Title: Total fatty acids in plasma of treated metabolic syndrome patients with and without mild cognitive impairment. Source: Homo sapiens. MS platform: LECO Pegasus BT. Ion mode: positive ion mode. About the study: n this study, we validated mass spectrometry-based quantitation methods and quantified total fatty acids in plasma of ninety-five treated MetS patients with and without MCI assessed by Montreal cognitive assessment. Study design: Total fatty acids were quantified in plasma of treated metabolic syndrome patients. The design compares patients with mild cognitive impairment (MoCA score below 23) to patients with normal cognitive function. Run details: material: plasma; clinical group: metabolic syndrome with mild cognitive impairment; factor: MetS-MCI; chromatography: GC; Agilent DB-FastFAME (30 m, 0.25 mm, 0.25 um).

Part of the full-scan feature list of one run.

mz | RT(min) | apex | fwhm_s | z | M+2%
74.0 | 4.13 | 4.2e5 | 78 | - | -
74.0 | 10.40 | 4.3e5 | 199 | - | -
87.0 | 10.40 | 3.1e5 | 201 | - | -
69.1 | 13.25 | 9.9e3 | 69 | - | -
74.0 | 13.63 | 5.7e4 | 30 | - | -
79.1 | 18.60 | 4.9e3 | 19 | - | -
79.1 | 18.89 | 1.5e4 | 16 | - | -
67.1 | 18.89 | 9.7e3 | 19 | - | -
55.1 | 20.50 | 2.5e2 | 41 | - | -
